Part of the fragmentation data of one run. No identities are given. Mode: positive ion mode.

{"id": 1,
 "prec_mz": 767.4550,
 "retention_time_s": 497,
 "data": [[767.4550,100],[105.0686,3],[550.3450,3],[441.2081,3],[461.2160,3],[696.4107,3],[695.3914,3],[376.3181,2],[495.2648,2],[201.1139,2],[376.1989,2],[723.3658,2],[641.3138,2],[197.0401,2]]}

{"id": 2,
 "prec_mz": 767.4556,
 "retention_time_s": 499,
 "data": [[767.4554,100],[695.3994,5],[175.1310,4],[197.0406,3],[765.4369,3]]}

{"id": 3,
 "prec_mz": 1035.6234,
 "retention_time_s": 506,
 "data": [[1035.6230,100],[975.5978,13],[915.5793,6],[976.6111,6],[855.5523,4],[916.5771,4],[490.4084,3],[977.6110,3],[161.1309,3],[923.4860,3],[1033.6034,2],[1013.6393,2]]}

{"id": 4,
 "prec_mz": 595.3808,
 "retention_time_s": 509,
 "data": [[595.3812,100],[469.2373,9],[363.2536,4],[509.3051,3],[490.2950,3],[109.1029,3],[510.3177,2],[139.0771,2],[255.1201,2]]}

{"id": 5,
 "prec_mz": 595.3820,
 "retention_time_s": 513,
 "data": [[595.3815,100],[593.2753,49],[533.2577,12],[534.2571,4],[461.2357,4],[460.2227,4],[509.3072,3],[469.2362,3],[520.2367,2],[492.2561,2],[323.1770,2],[535.2639,2],[470.2431,2],[462.2382,2],[506.2255,2],[295.2029,2],[505.2317,2],[157.1032,2],[593.8487,1],[473.2315,1],[255.1942,1],[383.1638,1],[433.2250,1],[576.4099,1],[301.2033,1],[431.1904,1],[255.1159,1],[448.2162,1],[565.2982,1],[493.2611,1],[397.2974,1],[487.2475,1],[119.0843,1]]}

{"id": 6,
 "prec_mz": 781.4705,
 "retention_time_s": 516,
 "data": [[781.4715,100],[779.4097,4],[563.3526,4],[451.3347,4],[778.4708,3]]}

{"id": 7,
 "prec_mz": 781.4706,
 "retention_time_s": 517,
 "data": [[781.4699,100],[455.2190,5],[495.2896,5],[328.1653,4],[779.4665,4],[655.3212,4],[779.5209,3],[779.3272,3],[777.4717,3],[294.1210,2]]}

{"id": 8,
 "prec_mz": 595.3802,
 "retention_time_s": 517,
 "data": [[595.3806,100],[593.2751,44],[533.2493,19],[505.2262,8],[534.2585,5],[469.2350,5],[463.2459,4],[460.2258,4],[447.2164,4],[145.1042,3],[459.2192,3],[431.1833,3],[506.2280,3]]}

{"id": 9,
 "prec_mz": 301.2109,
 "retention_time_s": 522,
 "data": [[301.2115,100],[258.2499,62],[257.2444,25],[259.2527,20],[276.2617,16],[240.2405,14],[299.2832,7],[239.2359,6],[138.1338,6],[196.1790,6],[275.2567,5],[103.0764,4]]}

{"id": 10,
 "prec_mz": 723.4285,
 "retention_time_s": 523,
 "data": [[723.4238,100],[721.4229,14],[721.4726,8],[341.1691,7],[475.2885,6],[719.4193,6],[720.4166,6],[358.2260,4],[469.2267,4]]}

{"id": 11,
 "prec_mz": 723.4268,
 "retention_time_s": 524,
 "data": [[723.4262,100],[595.3748,8],[443.1860,7],[367.2805,6],[720.4676,6],[721.4137,6],[115.0548,5],[181.0936,5],[721.3399,5],[206.1121,5],[171.1169,5]]}

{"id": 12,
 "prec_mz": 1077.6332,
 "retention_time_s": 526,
 "data": [[1077.6338,100],[1017.6136,15],[1018.6237,15],[1019.6192,7],[957.5931,7],[600.4845,7],[935.5958,6]]}

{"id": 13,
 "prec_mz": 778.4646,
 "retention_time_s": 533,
 "data": [[778.4619,100],[416.2424,50],[369.2517,44],[201.1178,33],[341.2626,24]]}

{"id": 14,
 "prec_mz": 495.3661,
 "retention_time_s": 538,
 "data": [[495.3670,100],[195.1294,4]]}

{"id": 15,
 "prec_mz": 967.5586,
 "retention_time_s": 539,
 "data": [[495.3633,100],[496.3745,23],[967.5583,18],[497.3685,16],[963.6855,6],[355.1733,5]]}

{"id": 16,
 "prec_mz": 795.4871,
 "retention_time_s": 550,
 "data": [[795.4885,100],[563.3503,4],[495.2834,3]]}

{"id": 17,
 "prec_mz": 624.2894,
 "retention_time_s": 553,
 "data": [[624.2903,100],[622.0286,87],[545.2515,62],[573.2493,40],[535.2687,26],[605.2726,25],[546.2571,23],[503.2440,23],[475.2061,20],[476.2171,19],[477.2197,18],[536.2692,18],[504.2456,17],[477.9936,17],[564.2744,16],[577.2761,16],[574.2524,15],[499.2103,14],[507.2698,13],[513.2302,13],[540.0098,12],[547.2646,12],[422.2437,12],[563.2575,12],[393.9706,12],[486.2029,12],[591.2614,11],[565.2697,10],[531.2382,10],[606.2764,10],[413.9734,10],[459.2187,10],[500.2149,9],[515.2396,9],[269.9357,9],[573.3322,9]]}

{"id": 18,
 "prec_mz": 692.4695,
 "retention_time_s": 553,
 "data": [[692.4713,100],[173.1358,6],[383.1988,5]]}

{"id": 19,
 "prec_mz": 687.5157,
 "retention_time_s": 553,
 "data": [[200.1641,100],[687.5126,24],[670.4926,18],[671.4963,11],[157.1056,9],[672.4871,6],[208.0775,6],[117.0700,5],[152.0531,5]]}

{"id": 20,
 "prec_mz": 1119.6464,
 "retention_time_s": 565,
 "data": [[1119.6438,100],[1059.6201,9],[1060.6305,8],[173.1291,6],[999.6014,6],[1000.6136,6],[159.1198,5],[1001.6086,4],[659.4987,4],[1061.6191,4],[1062.6357,3],[1116.7069,3],[939.5780,3],[171.1203,3],[149.1351,3],[599.4822,3],[179.1357,2],[601.4937,2]]}

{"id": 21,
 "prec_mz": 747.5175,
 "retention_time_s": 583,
 "data": [[216.1409,100],[747.5243,11],[217.1464,10],[218.1379,8],[211.1530,7],[745.4237,5],[153.0614,4],[213.1262,4],[242.1432,4],[730.4775,4],[99.0815,4]]}

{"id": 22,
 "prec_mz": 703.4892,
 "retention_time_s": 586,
 "data": [[216.1409,100],[217.1439,17],[218.1398,11],[703.4807,10],[700.4536,4],[701.3890,4]]}

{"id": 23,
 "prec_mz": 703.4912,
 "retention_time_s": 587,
 "data": [[216.1411,100],[703.4896,11],[217.1435,11],[701.4807,7],[218.1402,6],[160.0791,4],[172.1119,4]]}

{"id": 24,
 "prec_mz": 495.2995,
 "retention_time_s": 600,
 "data": [[495.2996,100],[414.2710,14],[415.2714,5],[493.2714,5]]}

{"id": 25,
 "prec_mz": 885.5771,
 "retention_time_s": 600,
 "data": [[495.3005,100],[413.2659,34],[496.3027,32],[414.2693,9],[497.3083,7],[301.1399,7],[885.5704,6],[496.3808,5],[415.2727,5],[621.4117,4]]}

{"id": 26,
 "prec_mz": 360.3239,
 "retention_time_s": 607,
 "data": [[360.3232,100],[115.0443,4]]}

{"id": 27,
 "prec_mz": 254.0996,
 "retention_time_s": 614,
 "data": [[172.0966,100],[254.0979,38],[173.1017,19],[194.0773,11],[186.1193,7],[174.0990,6],[238.0889,4]]}

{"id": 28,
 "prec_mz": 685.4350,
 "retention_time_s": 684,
 "data": [[685.4340,100],[352.9026,5]]}

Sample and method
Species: Cyanobacteria
Acquired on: maXis
Dataset: Cyanobacteria Plate 32 33 34
Repository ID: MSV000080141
